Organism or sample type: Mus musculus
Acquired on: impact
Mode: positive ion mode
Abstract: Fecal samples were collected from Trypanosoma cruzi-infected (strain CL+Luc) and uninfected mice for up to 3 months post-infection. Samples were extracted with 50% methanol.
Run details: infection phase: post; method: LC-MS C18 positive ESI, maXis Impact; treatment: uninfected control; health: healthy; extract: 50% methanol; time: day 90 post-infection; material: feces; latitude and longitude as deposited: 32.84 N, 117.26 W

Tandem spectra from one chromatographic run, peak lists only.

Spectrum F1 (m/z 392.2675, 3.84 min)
<mz>86.101 130.069 132.084 144.085 159.095 170.063 180.105 188.075 199.183 245.094</mz>
<intensity>100 32 31 17 91 14 31 14 57 14</intensity>

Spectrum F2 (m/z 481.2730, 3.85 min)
<mz>85.033 126.025 144.106 149.136 167.146 180.105 231.162 269.177 356.245 357.248</mz>
<intensity>39 48 18 17 17 16 28 18 100 22</intensity>

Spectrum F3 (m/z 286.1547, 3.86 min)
<mz>91.058 93.074 103.058 107.053 108.055 121.068 122.072 138.095</mz>
<intensity>3 6 9 31 2 100 11 4</intensity>

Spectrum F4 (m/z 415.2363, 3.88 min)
<mz>72.086 107.053 137.063 179.073 220.136 221.140 237.163 250.146 251.149 267.173</mz>
<intensity>11 27 74 10 100 16 62 86 12 55</intensity>

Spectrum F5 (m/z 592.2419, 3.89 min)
<mz>126.025 209.135 210.139 227.146 333.224 334.227 351.234 458.239 476.246 477.253</mz>
<intensity>17 100 19 16 82 21 52 24 73 23</intensity>

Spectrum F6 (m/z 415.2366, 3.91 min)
<mz>72.086 107.053 137.063 179.074 220.136 221.140 237.163 250.147 251.150 267.173</mz>
<intensity>16 35 89 13 100 16 56 84 15 49</intensity>

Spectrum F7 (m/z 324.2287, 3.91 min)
<mz>86.101 91.059 105.074 119.089 131.088 133.105 147.120 149.100 151.078 175.115</mz>
<intensity>35 30 53 25 43 100 42 35 25 35</intensity>

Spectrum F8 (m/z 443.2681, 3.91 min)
<mz>86.101 107.053 130.127 136.080 206.121 207.124 277.193 278.178 295.204 296.207</mz>
<intensity>5 15 26 5 100 15 9 25 38 6</intensity>

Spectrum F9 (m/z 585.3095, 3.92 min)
<mz>120.085 122.064 126.059 138.058 166.053 167.057 251.142 295.167 296.171 541.267</mz>
<intensity>7 7 5 14 100 10 5 23 5 9</intensity>

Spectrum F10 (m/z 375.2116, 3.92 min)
<mz>86.101 105.073 120.084 135.120 210.132 273.164 303.124 303.180 304.184 305.188</mz>
<intensity>3 2 3 3 3 2 2 100 11 2</intensity>

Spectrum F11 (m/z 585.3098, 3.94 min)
<mz>120.085 122.064 126.059 138.058 166.053 167.056 281.007 295.168 302.990 541.267</mz>
<intensity>10 7 5 10 100 8 10 23 9 8</intensity>

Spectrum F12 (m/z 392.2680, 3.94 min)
<mz>86.101 120.085 121.088 151.081 199.183 279.173 342.242 359.272 377.279 390.184</mz>
<intensity>86 100 12 9 27 16 10 9 24 18</intensity>

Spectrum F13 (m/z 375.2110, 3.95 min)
<mz>70.070 86.101 110.075 120.084 137.064 242.097 273.931 303.180 304.182 322.278</mz>
<intensity>5 5 8 8 16 5 8 100 9 5</intensity>

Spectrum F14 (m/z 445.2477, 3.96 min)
<mz>72.086 137.063 138.067 179.074 250.147 251.150 267.173 268.176</mz>
<intensity>6 66 7 13 100 18 69 12</intensity>

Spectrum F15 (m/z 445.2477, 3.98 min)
<mz>72.086 137.063 138.067 179.074 250.146 251.150 267.173 268.176</mz>
<intensity>7 79 8 15 100 17 64 11</intensity>

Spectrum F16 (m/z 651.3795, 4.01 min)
<mz>264.126 282.136 311.178 339.173 341.188 359.199 369.183 377.209 387.194 500.277</mz>
<intensity>61 41 44 38 64 100 51 41 76 38</intensity>

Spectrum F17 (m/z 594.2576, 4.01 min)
<mz>126.026 208.067 227.146 335.239 336.243 353.250 460.253 461.257 478.264 479.267</mz>
<intensity>18 25 14 80 24 24 62 23 100 33</intensity>

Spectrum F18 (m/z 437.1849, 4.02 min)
<mz>206.121 263.086 346.076 348.086 349.070 366.102 378.099 379.101 420.145 421.150</mz>
<intensity>5 3 4 4 10 9 100 28 42 10</intensity>

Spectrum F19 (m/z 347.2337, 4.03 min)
<mz>93.074 107.090 121.105 145.104 157.106 159.119 273.170 274.174 311.204 345.191</mz>
<intensity>5 5 5 4 5 7 100 14 4 78</intensity>

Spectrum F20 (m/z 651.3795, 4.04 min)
<mz>264.126 282.136 311.178 339.173 341.188 359.199 369.183 377.209 387.194 482.266</mz>
<intensity>61 43 50 36 66 100 45 38 66 30</intensity>

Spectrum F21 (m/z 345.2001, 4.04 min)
<mz>159.122 273.170 274.172</mz>
<intensity>3 100 10</intensity>

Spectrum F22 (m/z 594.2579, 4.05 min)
<mz>126.026 208.067 227.146 319.244 337.255 338.259 462.269 463.272 478.264 480.279</mz>
<intensity>14 12 12 14 47 9 100 23 7 9</intensity>

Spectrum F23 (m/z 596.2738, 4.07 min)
<mz>126.026 208.067 227.146 319.244 337.255 338.258 462.269 463.272 464.270 480.280</mz>
<intensity>15 12 12 14 46 12 100 31 8 9</intensity>

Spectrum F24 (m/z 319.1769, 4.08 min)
<mz>132.085 134.064 135.070 145.106 148.079 149.084 159.119 166.089 176.074 194.084</mz>
<intensity>7 19 10 8 100 15 8 58 16 62</intensity>

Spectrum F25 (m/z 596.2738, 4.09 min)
<mz>126.026 208.067 227.146 319.245 337.255 338.258 462.269 463.272 464.271 480.279</mz>
<intensity>16 12 13 16 49 13 100 32 8 8</intensity>

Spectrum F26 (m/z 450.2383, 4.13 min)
<mz>86.101 116.075 120.084 121.089 159.096 171.120 179.070 225.079 290.104 308.113</mz>
<intensity>16 49 100 21 9 7 15 25 7 8</intensity>

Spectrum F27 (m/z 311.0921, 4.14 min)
<mz>92.054 108.048 154.065 155.073 156.015 156.080 157.083 173.062 218.026 245.106</mz>
<intensity>23 37 11 9 41 100 6 7 7 12</intensity>

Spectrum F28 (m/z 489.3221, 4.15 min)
<mz>86.101 116.075 120.085 229.158 233.168 234.171 261.162 262.165 345.146 349.142</mz>
<intensity>28 23 56 21 100 18 50 9 5 5</intensity>

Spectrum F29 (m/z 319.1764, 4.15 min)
<mz>124.079 134.064 135.070 136.079 148.079 149.084 164.074 166.090 176.074 194.085</mz>
<intensity>7 17 6 10 100 11 8 52 18 67</intensity>

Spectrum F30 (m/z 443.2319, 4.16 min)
<mz>117.037 137.063 145.032 146.035 149.063 177.058 178.061 250.147 267.173 268.176</mz>
<intensity>4 4 40 4 5 100 13 14 20 4</intensity>

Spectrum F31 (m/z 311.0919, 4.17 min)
<mz>92.054 108.048 154.064 155.073 156.015 156.080 157.084 173.062 218.026 245.107</mz>
<intensity>22 37 11 7 40 100 5 9 10 10</intensity>

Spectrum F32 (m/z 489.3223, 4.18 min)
<mz>86.101 116.074 120.084 199.183 229.158 233.168 234.171 261.163 263.142 302.153</mz>
<intensity>35 23 56 6 23 100 20 40 17 7</intensity>

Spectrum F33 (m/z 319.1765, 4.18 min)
<mz>108.085 126.094 134.064 136.080 148.079 150.095 166.090 168.106 176.075 194.085</mz>
<intensity>20 11 17 22 100 24 51 17 12 66</intensity>

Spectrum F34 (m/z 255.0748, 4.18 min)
<mz>91.058 126.027 137.028 145.032 153.072 181.068 182.072 199.080 227.073 237.058</mz>
<intensity>23 15 55 20 15 50 20 100 50 33</intensity>

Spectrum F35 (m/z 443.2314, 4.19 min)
<mz>117.038 120.084 137.064 145.032 146.035 159.094 177.058 178.061 250.146 267.173</mz>
<intensity>6 5 12 30 4 6 100 14 18 18</intensity>

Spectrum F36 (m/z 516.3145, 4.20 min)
<mz>126.026 159.121 161.136 208.067 319.244 337.255 355.265 462.269 463.273 480.278</mz>
<intensity>100 22 25 21 20 65 22 62 21 22</intensity>

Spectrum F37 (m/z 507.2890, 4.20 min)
<mz>85.034 126.026 144.106 175.151 185.136 203.146 221.157 381.278 382.262 383.263</mz>
<intensity>13 41 17 15 16 24 46 13 100 22</intensity>

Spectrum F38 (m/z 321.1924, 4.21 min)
<mz>108.086 126.095 136.079 148.080 150.095 166.090 168.106 178.090 194.083 196.099</mz>
<intensity>65 27 83 47 100 31 83 34 42 28</intensity>

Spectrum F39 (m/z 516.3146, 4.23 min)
<mz>126.026 159.120 161.136 208.067 319.245 337.255 338.258 355.264 462.269 480.279</mz>
<intensity>100 30 22 24 22 70 24 26 62 21</intensity>

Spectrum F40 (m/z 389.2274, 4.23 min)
<mz>109.106 120.084 130.070 202.034 214.036 242.031 260.041 317.196 318.198 331.212</mz>
<intensity>6 10 6 6 7 6 17 100 10 14</intensity>

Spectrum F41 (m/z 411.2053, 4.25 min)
<mz>117.037 119.052 145.032 147.048 148.051 149.063 177.058 178.061 235.149 265.158</mz>
<intensity>6 6 39 50 6 6 100 10 9 6</intensity>

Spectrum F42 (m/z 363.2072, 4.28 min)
<mz>114.095 132.052 142.090 149.078 156.105 159.062 184.101 233.135 261.129 345.187</mz>
<intensity>10 21 12 55 100 11 8 27 19 30</intensity>

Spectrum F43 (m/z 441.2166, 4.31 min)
<mz>117.037 145.032 146.036 149.064 177.058 178.061 248.131 265.158</mz>
<intensity>4 33 3 4 100 11 2 9</intensity>

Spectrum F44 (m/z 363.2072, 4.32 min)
<mz>114.096 132.051 142.089 149.078 156.105 159.061 184.100 233.136 261.130 345.186</mz>
<intensity>10 20 9 70 100 11 7 26 19 27</intensity>

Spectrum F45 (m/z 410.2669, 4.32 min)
<mz>85.032 123.047 145.031 147.048 149.062 177.057 221.158 249.151 250.152 351.182</mz>
<intensity>58 79 20 35 27 34 22 100 22 21</intensity>

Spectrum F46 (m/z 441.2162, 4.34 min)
<mz>117.037 145.032 146.035 149.064 177.058 178.062 251.183 265.157 269.193</mz>
<intensity>5 34 4 4 100 11 3 7 5</intensity>

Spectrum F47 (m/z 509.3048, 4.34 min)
<mz>85.033 126.026 144.106 259.192 297.208 330.175 348.186 383.293 384.277 385.280</mz>
<intensity>24 44 15 32 15 16 10 15 100 26</intensity>

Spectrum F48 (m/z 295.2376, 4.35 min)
<mz>110.065 124.079 125.086 136.079 162.115 164.074 211.125 225.142 270.138 285.162</mz>
<intensity>44 65 25 47 27 42 42 23 25 100</intensity>

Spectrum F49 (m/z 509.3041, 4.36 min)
<mz>85.033 126.026 144.106 195.178 259.193 297.209 330.176 383.293 384.277 385.281</mz>
<intensity>28 47 16 11 28 19 14 14 100 21</intensity>

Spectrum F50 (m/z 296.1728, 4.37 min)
<mz>110.064 124.079 125.087 136.079 164.074 211.125 225.142 269.133 270.137 285.162</mz>
<intensity>50 100 50 34 30 57 29 21 19 77</intensity>

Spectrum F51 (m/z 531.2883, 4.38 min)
<mz>127.090 148.007 159.096 187.090 258.161 272.180 286.158 451.329 452.330 486.263</mz>
<intensity>68 36 58 27 41 31 56 100 21 23</intensity>

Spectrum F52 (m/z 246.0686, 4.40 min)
<mz>160.080 173.087 182.063 184.078 201.041 204.051 212.073 213.081 228.050 229.051</mz>
<intensity>8 8 14 10 9 11 25 12 100 13</intensity>

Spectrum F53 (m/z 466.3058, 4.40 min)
<mz>110.076 121.106 133.106 156.080 159.098 343.162 420.290 421.292 422.299 464.277</mz>
<intensity>59 16 14 100 20 15 75 42 24 14</intensity>

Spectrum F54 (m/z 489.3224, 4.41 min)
<mz>86.101 87.104 116.075 120.084 121.087 229.158 233.168 234.171 261.162 262.165</mz>
<intensity>42 3 28 64 7 18 100 19 40 8</intensity>

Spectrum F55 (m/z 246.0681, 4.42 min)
<mz>173.087 182.063 184.078 194.065 201.039 204.050 212.073 213.082 228.051 229.054</mz>
<intensity>4 10 7 7 5 9 16 6 100 13</intensity>

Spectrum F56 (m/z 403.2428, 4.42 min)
<mz>331.211 332.215</mz>
<intensity>100 18</intensity>

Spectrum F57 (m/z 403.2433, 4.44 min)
<mz>331.211 332.214</mz>
<intensity>100 16</intensity>

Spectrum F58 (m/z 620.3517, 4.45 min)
<mz>206.120 277.194 373.177 454.271 455.268 464.218 465.225 466.235 467.240 472.281</mz>
<intensity>100 79 53 82 34 29 32 90 45 64</intensity>

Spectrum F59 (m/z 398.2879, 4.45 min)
<mz>103.080 117.095 131.074 132.077 147.120 175.136 263.085 331.210 346.277 396.246</mz>
<intensity>25 5 100 8 6 6 5 35 5 5</intensity>

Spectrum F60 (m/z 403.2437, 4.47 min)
<mz>331.211 332.215 333.216</mz>
<intensity>100 17 2</intensity>

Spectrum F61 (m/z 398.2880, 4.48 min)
<mz>85.032 103.080 117.095 131.074 132.078 135.084 175.137 189.116 331.211 396.252</mz>
<intensity>4 22 7 100 5 3 4 5 36 4</intensity>

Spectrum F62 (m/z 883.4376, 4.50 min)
<mz>315.136 323.093 324.097 422.162 439.188 440.190 493.197 589.255 617.250 618.253</mz>
<intensity>11 67 13 13 46 13 8 19 100 40</intensity>

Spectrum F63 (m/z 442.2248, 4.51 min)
<mz>137.064 138.068 177.058 201.059 250.146 267.173 291.068 323.095 324.094 439.188</mz>
<intensity>100 11 21 15 32 14 14 42 12 15</intensity>

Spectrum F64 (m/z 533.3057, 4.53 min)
<mz>85.033 126.025 135.083 144.105 229.160 247.173 372.186 407.295 408.277 409.278</mz>
<intensity>22 51 14 17 15 45 14 25 100 36</intensity>

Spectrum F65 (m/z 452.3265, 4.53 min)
<mz>110.075 137.064 156.081 253.198 271.208 287.201 395.294 406.310 415.324 450.295</mz>
<intensity>100 73 95 46 31 23 29 65 23 33</intensity>

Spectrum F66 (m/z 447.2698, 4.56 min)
<mz>110.074 124.081 136.066 159.120 173.136 253.197 271.209 351.187 375.237 376.240</mz>
<intensity>5 4 8 5 5 4 8 4 100 20</intensity>

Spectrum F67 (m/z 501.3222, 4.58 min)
<mz>98.101 116.075 132.085 134.100 217.173 229.157 245.167 246.170 273.162 274.165</mz>
<intensity>29 19 13 18 57 12 100 18 51 8</intensity>

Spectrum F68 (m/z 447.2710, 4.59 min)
<mz>134.032 136.066 137.063 145.104 231.050 271.209 302.162 309.094 375.238 376.241</mz>
<intensity>5 8 6 6 14 8 5 5 100 20</intensity>

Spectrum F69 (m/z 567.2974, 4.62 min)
<mz>120.086 164.071 192.069 259.110 261.127 262.130 263.137 473.328 565.332 565.381</mz>
<intensity>5 4 10 24 100 17 4 7 6 7</intensity>

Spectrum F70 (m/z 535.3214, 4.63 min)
<mz>85.033 121.105 126.026 144.106 231.178 249.188 409.308 410.293 411.296 462.269</mz>
<intensity>14 11 43 14 9 42 17 100 27 14</intensity>

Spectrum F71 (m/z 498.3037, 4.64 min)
<mz>126.025 159.121 161.135 208.067 213.166 227.146 319.245 337.255 462.270 464.285</mz>
<intensity>100 30 32 49 31 36 36 93 96 77</intensity>

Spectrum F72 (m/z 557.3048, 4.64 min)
<mz>126.025 148.007 192.105 305.189 432.278 433.279 498.214 536.235 554.248 555.252</mz>
<intensity>11 27 34 15 38 11 11 10 100 39</intensity>

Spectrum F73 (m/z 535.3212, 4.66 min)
<mz>85.033 126.026 144.106 249.188 250.191 409.308 410.292 411.297 462.270 463.287</mz>
<intensity>11 45 15 48 10 18 100 27 10 11</intensity>

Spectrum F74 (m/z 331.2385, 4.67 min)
<mz>105.073 107.090 119.090 133.105 147.120 151.080 159.120 161.137 228.051 313.218</mz>
<intensity>44 41 50 45 40 70 49 87 100 59</intensity>

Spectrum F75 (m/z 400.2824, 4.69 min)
<mz>85.033 119.088 131.052 144.106 175.151 185.136 203.147 221.156 222.160 228.049</mz>
<intensity>100 40 28 24 37 32 54 85 23 26</intensity>

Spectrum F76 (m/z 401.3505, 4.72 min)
<mz>72.086 119.089 242.179 267.236 348.293 365.318 366.304 367.304 383.329 384.316</mz>
<intensity>24 16 26 22 36 35 100 26 72 43</intensity>

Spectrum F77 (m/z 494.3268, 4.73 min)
<mz>134.064 136.080 245.156 258.188 287.167 304.193 312.199 313.186 330.209 376.216</mz>
<intensity>17 17 37 32 35 16 100 47 53 24</intensity>

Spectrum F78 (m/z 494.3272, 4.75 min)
<mz>134.063 182.084 245.155 258.189 287.168 312.198 313.186 330.208 331.083 376.214</mz>
<intensity>18 18 29 27 45 100 50 44 56 28</intensity>

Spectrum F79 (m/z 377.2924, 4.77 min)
<mz>121.104 147.084 173.097 187.116 201.094 216.105 225.167 243.178 342.244 359.271</mz>
<intensity>48 33 30 41 30 88 26 41 83 100</intensity>

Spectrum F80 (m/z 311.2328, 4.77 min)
<mz>81.076 95.090 107.054 109.107 119.089 133.105 135.120 144.084 149.100 293.213</mz>
<intensity>24 23 17 21 20 18 18 100 17 24</intensity>

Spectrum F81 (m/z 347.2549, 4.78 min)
<mz>81.074 93.074 95.090 109.105 121.105 133.104 147.121 265.219 275.203 293.214</mz>
<intensity>17 15 18 20 30 19 21 18 56 100</intensity>

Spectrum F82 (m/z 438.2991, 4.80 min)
<mz>85.033 123.048 124.051 131.074 144.106 163.078 249.187 277.182 278.185 379.214</mz>
<intensity>52 93 10 43 18 9 24 100 20 24</intensity>

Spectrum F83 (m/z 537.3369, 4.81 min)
<mz>85.033 126.026 144.106 287.224 325.240 353.236 358.207 411.324 412.308 413.312</mz>
<intensity>19 43 13 29 11 9 15 15 100 25</intensity>

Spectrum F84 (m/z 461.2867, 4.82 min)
<mz>389.253 390.256 391.260</mz>
<intensity>100 24 3</intensity>

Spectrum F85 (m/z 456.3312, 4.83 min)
<mz>103.080 117.095 131.074 132.077 156.079 175.137 180.107 189.116 389.253 454.332</mz>
<intensity>21 4 100 11 4 3 3 5 83 8</intensity>

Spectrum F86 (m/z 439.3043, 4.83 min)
<mz>103.080 117.095 123.048 131.074 132.078 137.063 254.201 277.182 308.070 382.320</mz>
<intensity>22 6 11 100 8 24 7 12 7 10</intensity>

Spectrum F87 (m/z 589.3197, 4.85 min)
<mz>299.142 346.194 348.209 392.199 406.214 421.238 464.220 465.226 466.234 467.236</mz>
<intensity>12 8 20 13 17 20 100 93 64 13</intensity>

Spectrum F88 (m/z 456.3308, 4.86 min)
<mz>103.079 117.096 131.074 132.077 189.115 309.087 327.104 351.185 369.197 389.253</mz>
<intensity>20 4 100 9 5 7 3 6 5 86</intensity>

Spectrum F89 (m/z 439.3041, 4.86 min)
<mz>103.079 123.048 131.074 137.063 151.080 177.058 250.145 277.183 308.070 351.088</mz>
<intensity>27 9 77 100 14 12 10 11 45 26</intensity>

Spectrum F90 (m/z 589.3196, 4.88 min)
<mz>299.141 343.167 348.209 392.197 406.214 421.237 464.219 465.226 466.235 467.240</mz>
<intensity>20 22 17 13 16 17 94 86 100 22</intensity>

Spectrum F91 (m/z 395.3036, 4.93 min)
<mz>147.083 151.079 163.079 175.079 245.193 273.188 330.245 359.272 360.257 377.283</mz>
<intensity>56 51 49 53 53 54 100 94 50 82</intensity>

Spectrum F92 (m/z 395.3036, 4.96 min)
<mz>147.084 151.079 163.079 175.079 245.193 273.187 330.245 359.272 360.258 377.282</mz>
<intensity>57 37 58 46 47 55 91 82 51 100</intensity>

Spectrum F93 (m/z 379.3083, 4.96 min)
<mz>72.086 95.088 109.105 113.064 133.105 147.083 245.191 344.262 361.286 362.271</mz>
<intensity>31 37 38 28 28 32 44 92 51 100</intensity>

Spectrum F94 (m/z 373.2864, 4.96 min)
<mz>107.090 133.104 145.104 159.120 185.136 213.166 228.051 229.053 261.188 355.265</mz>
<intensity>7 7 7 12 7 8 100 14 7 14</intensity>

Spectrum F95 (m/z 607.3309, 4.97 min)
<mz>148.079 166.090 167.093 168.104 273.162 291.172 292.176 293.189 357.147 482.230</mz>
<intensity>35 100 10 7 20 38 7 5 6 10</intensity>

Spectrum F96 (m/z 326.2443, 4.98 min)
<mz>86.101 93.074 107.090 132.106 133.105 135.120 149.136 151.115 159.121 177.131</mz>
<intensity>100 45 36 84 95 49 45 32 37 38</intensity>

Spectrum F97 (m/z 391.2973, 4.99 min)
<mz>133.105 135.121 145.105 147.121 159.120 161.136 173.136 195.141 355.266 356.269</mz>
<intensity>19 22 19 32 52 33 19 17 100 23</intensity>

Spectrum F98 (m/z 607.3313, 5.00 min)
<mz>148.079 166.090 167.093 168.106 180.105 273.161 291.174 293.189 299.143 359.163</mz>
<intensity>36 100 11 14 16 17 35 13 11 12</intensity>

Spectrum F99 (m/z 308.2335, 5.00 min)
<mz>105.074 133.105 135.120 197.114 206.118 215.124 224.128 233.133 242.138 251.145</mz>
<intensity>15 22 14 14 26 59 100 45 17 17</intensity>

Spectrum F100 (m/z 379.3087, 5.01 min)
<mz>147.084 151.079 163.079 175.079 175.115 245.193 255.177 273.188 344.261 361.287</mz>
<intensity>36 24 35 30 21 35 20 41 94 100</intensity>
